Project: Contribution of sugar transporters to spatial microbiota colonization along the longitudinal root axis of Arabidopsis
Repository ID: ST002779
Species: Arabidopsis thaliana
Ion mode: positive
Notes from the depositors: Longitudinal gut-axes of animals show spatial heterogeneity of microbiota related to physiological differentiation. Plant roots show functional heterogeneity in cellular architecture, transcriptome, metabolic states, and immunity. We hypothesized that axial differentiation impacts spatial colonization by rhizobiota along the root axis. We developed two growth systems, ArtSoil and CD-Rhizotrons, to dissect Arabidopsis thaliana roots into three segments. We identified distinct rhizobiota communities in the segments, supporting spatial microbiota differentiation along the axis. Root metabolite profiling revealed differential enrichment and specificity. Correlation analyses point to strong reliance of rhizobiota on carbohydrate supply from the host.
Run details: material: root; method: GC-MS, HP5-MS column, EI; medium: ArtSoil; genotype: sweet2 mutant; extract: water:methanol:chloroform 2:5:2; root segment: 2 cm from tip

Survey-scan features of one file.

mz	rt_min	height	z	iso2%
163.0	5.14	9.8e3	-	-
89.0	5.15	9.7e3	-	-
160.0	5.15	4.8e3	-	-
144.0	5.15	2.6e3	-	-
161.0	5.16	2.1e3	-	-
90.0	5.16	2.4e3	-	-
121.0	5.17	1.5e4	1	-
115.0	5.17	1.3e4	-	-
103.0	5.17	1.3e4	-	-
136.0	5.17	1.0e4	-	-
141.0	5.17	1.0e4	-	-
99.0	5.17	1.0e4	-	-
71.0	5.17	9.5e3	-	-
139.0	5.17	9.1e3	-	-
119.0	5.17	7.9e3	-	-
87.0	5.17	7.4e3	-	-
109.0	5.17	6.8e3	-	-
102.0	5.17	6.6e3	-	-
101.0	5.17	6.2e3	-	-
61.0	5.17	6.0e3	-	-
123.0	5.17	5.9e3	1	-
65.0	5.17	4.3e3	-	-
116.0	5.17	4.3e3	-	-
113.0	5.17	4.1e3	-	-
159.0	5.17	3.7e3	-	-
120.0	5.17	3.6e3	-	-
85.0	5.17	3.5e3	-	-
84.0	5.17	3.0e3	-	-
164.0	5.17	2.9e3	-	-
114.0	5.17	2.8e3	-	-
158.0	5.17	2.8e3	-	-
125.0	5.17	2.6e3	-	-
68.0	5.17	2.5e3	-	-
142.0	5.17	2.2e3	-	-
97.9	5.17	1.9e3	-	-
117.0	5.17	1.3e4	-	-
91.0	5.17	1.2e4	-	-
105.0	5.17	6.5e3	-	-
237.0	5.17	4.0e3	1	19
165.0	5.17	1.8e3	-	-
89.1	5.20	5.1e3	-	-
235.1	5.23	4.5e3	-	-
236.0	5.23	1.7e3	1	-
221.0	5.23	7.1e3	-	-
222.0	5.23	2.0e3	-	-
157.0	5.25	2.0e3	-	-
223.0	5.26	1.7e3	1	-
173.0	5.27	4.1e3	-	-
117.0	5.28	9.7e3	-	-
191.0	5.28	1.3e4	1	10
105.0	5.29	5.2e3	-	-
106.0	5.29	5.2e3	-	-
189.0	5.33	4.4e3	1	-
204.0	5.33	7.0e3	-	-
159.1	5.34	1.4e4	1	8
129.0	5.34	2.3e3	-	-
97.0	5.35	6.7e3	-	-
63.0	5.35	1.5e4	-	-
100.0	5.35	1.1e4	-	-
112.0	5.35	6.1e3	-	-
116.0	5.35	5.3e3	-	-
198.0	5.35	5.1e3	-	-
92.0	5.35	5.0e3	-	-
220.1	5.35	3.4e3	-	-
62.0	5.35	3.3e3	-	-
228.0	5.35	2.8e3	-	-
105.0	5.38	6.5e3	-	-
119.1	5.38	1.4e4	-	-
177.1	5.38	1.2e4	1	6
123.0	5.38	1.2e4	-	-
216.1	5.38	1.1e4	1	9
156.0	5.38	9.7e3	-	-
125.0	5.38	9.2e3	-	-
137.0	5.38	7.3e3	-	-
96.0	5.38	7.3e3	-	-
61.0	5.38	6.7e3	-	-
87.0	5.38	5.6e3	-	-
231.0	5.38	5.1e3	1	8
124.0	5.38	4.2e3	-	-
102.0	5.38	3.4e3	-	-
181.0	5.38	3.2e3	-	-
111.0	5.38	2.9e3	-	-
114.0	5.38	1.7e3	-	-
117.0	5.40	6.0e3	-	-
228.0	5.40	1.9e3	-	-
115.0	5.40	3.8e3	-	-
101.0	5.40	3.7e3	-	-
124.9	5.41	2.4e3	-	-
251.0	5.42	4.9e3	1	18
284.9	5.42	1.8e3	1	-
178.9	5.42	1.6e3	-	-
234.9	5.42	1.6e3	1	24
262.1	5.42	1.5e4	-	-
189.0	5.42	1.0e4	-	-
249.0	5.42	9.4e3	-	-
193.0	5.42	5.4e3	-	-
174.0	5.42	4.3e3	-	-
249.9	5.42	2.8e3	-	-
95.0	5.42	2.5e3	-	-
190.0	5.42	2.5e3	-	-
225.0	5.42	1.7e3	-	-
159.1	5.42	5.4e3	-	-
161.0	5.42	2.7e3	-	-
85.0	5.42	2.4e3	-	-
247.0	5.42	2.2e3	-	-
139.9	5.43	2.3e3	-	-
160.0	5.43	1.4e4	-	-
106.1	5.44	1.7e3	-	-
99.0	5.48	2.5e3	-	-
132.1	5.49	9.7e3	-	-
89.0	5.49	3.9e3	-	-
121.0	5.52	1.9e3	-	-
155.0	5.53	8.1e3	1	-
81.0	5.53	6.9e3	-	-
235.1	5.54	7.0e3	1	14
170.0	5.54	1.7e3	-	-
89.0	5.54	4.7e3	-	-
161.0	5.54	2.5e3	-	-
117.1	5.55	1.0e4	-	-
128.0	5.59	8.0e3	-	-
83.0	5.59	2.3e3	-	-
85.0	5.59	1.7e3	-	-
129.0	5.59	1.7e3	-	-
84.1	5.62	3.1e3	-	-
95.0	5.62	1.7e3	-	-
207.0	5.63	1.1e4	1	13
265.0	5.64	8.8e3	-	-
249.0	5.64	7.3e3	1	-
191.0	5.64	5.2e3	1	-
193.0	5.64	3.0e3	1	16
251.0	5.64	2.8e3	-	-
265.9	5.64	2.8e3	-	-
267.0	5.64	2.3e3	1	-
205.0	5.64	2.1e3	-	-
125.0	5.64	1.9e3	-	-
133.0	5.65	6.8e3	-	-
176.0	5.65	1.7e3	-	-
119.0	5.68	1.5e4	1	6
117.0	5.68	4.0e3	-	-
204.0	5.69	1.7e3	-	-
160.0	5.73	3.4e3	-	-
155.0	5.75	3.2e3	-	-
163.0	5.75	3.1e3	-	-
192.9	5.75	1.8e3	-	-
207.0	5.75	1.2e4	1	13
167.0	5.75	4.2e3	-	-
220.1	5.75	2.8e3	-	-
137.0	5.75	2.5e3	-	-
274.0	5.75	2.3e3	1	-
212.0	5.75	2.2e3	1	-
221.0	5.75	1.8e3	-	-
299.0	5.76	1.6e3	-	-
129.0	5.78	3.8e3	-	-
113.0	5.78	2.9e3	-	-
110.9	5.78	1.6e3	-	-
99.1	5.81	5.8e3	-	-
98.1	5.81	5.2e3	-	-
71.0	5.81	3.9e3	-	-
83.0	5.81	2.4e3	-	-
87.0	5.81	3.7e3	-	-
190.0	5.81	1.7e3	-	-
89.0	5.84	4.0e3	-	-
251.0	5.84	3.3e3	1	-
163.0	5.84	3.1e3	-	-
98.0	5.85	2.3e3	-	-
136.0	5.87	8.2e3	1	5
150.0	5.87	5.2e3	-	-
151.1	5.87	2.6e3	-	-
175.1	5.87	3.9e3	1	-
219.1	5.88	3.2e3	1	-
129.0	5.88	2.1e3	-	-
115.0	5.88	2.8e3	-	-
241.0	5.95	2.9e3	1	-
93.0	5.95	2.4e3	-	-
120.0	5.95	2.3e3	-	-
197.0	5.95	2.2e3	-	-
95.0	5.95	2.0e3	-	-
122.0	5.95	1.2e4	1	-
136.0	5.95	8.7e3	-	-
97.0	5.95	5.2e3	-	-
137.0	5.95	3.7e3	-	-
83.0	5.95	2.9e3	-	-
138.0	5.95	2.1e3	-	-
66.9	5.95	2.0e3	-	-
92.0	5.95	2.0e3	-	-
99.0	5.95	1.6e3	-	-
98.0	5.95	1.6e3	-	-
84.0	5.95	1.6e3	-	-
181.0	5.96	4.9e3	1	-
112.0	5.96	2.1e3	-	-
205.0	5.97	6.2e3	-	-
117.0	5.97	5.1e3	-	-
146.1	5.97	3.2e3	-	-
140.1	5.97	3.0e3	-	-
299.0	5.97	3.0e3	1	-
189.0	5.98	1.4e4	1	-
133.0	5.98	1.4e4	-	-
247.0	5.98	1.3e4	-	-
263.0	5.98	9.6e3	1	-
265.0	5.98	8.8e3	1	23
